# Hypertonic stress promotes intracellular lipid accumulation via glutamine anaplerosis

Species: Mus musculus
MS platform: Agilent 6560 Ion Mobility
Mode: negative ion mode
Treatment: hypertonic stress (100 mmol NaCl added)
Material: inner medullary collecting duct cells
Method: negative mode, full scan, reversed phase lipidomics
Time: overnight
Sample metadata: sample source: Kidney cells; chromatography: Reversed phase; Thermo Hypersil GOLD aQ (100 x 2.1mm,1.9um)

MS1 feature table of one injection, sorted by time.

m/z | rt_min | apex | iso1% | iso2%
375.0057 | 21.00 | 1.5e4 | - | -
433.0143 | 21.02 | 2.0e4 | - | -
111.0451 | 21.02 | 1.1e4 | - | -
205.0059 | 21.02 | 8.0e3 | - | -
1189.0793 | 21.02 | 7.9e3 | - | -
283.0168 | 21.03 | 1.0e4 | - | -
238.9948 | 21.03 | 8.3e3 | - | -
373.0101 | 21.05 | 2.4e4 | - | -
336.9987 | 21.07 | 1.6e4 | - | -
947.0595 | 21.07 | 1.2e4 | - | -
282.9997 | 21.08 | 1.3e4 | - | -
467.0166 | 21.10 | 1.6e4 | - | -
241.0068 | 21.10 | 1.5e4 | - | -
685.0392 | 21.10 | 1.4e4 | - | -
299.1854 | 21.10 | 7.8e3 | - | -
265.0090 | 21.13 | 9.9e3 | - | -
253.0089 | 21.13 | 7.8e3 | - | -
254.9880 | 21.15 | 1.5e4 | - | -
777.0446 | 21.15 | 1.4e4 | - | -
214.9962 | 21.15 | 1.0e4 | - | -
369.0039 | 21.17 | 1.8e4 | - | -
297.0016 | 21.17 | 1.4e4 | - | -
369.0330 | 21.18 | 1.3e4 | - | -
445.0158 | 21.20 | 1.6e4 | - | -
1007.0653 | 21.22 | 1.1e4 | - | -
207.0048 | 21.22 | 9.0e3 | - | -
293.0008 | 21.23 | 1.2e4 | - | -
271.0051 | 21.23 | 1.1e4 | - | -
453.0153 | 21.25 | 1.6e4 | - | -
295.0024 | 21.25 | 1.5e4 | - | -
201.1130 | 21.25 | 9.8e3 | - | -
357.1903 | 21.25 | 8.0e3 | - | -
264.9956 | 21.27 | 1.5e4 | - | -
401.0378 | 21.28 | 9.9e3 | - | -
214.9969 | 21.30 | 8.9e3 | - | -
261.0007 | 21.33 | 1.0e4 | - | -
369.0331 | 21.38 | 1.2e4 | - | -
205.0064 | 21.38 | 8.1e3 | - | -
254.9917 | 21.40 | 1.5e4 | - | -
266.9878 | 21.40 | 1.4e4 | - | -
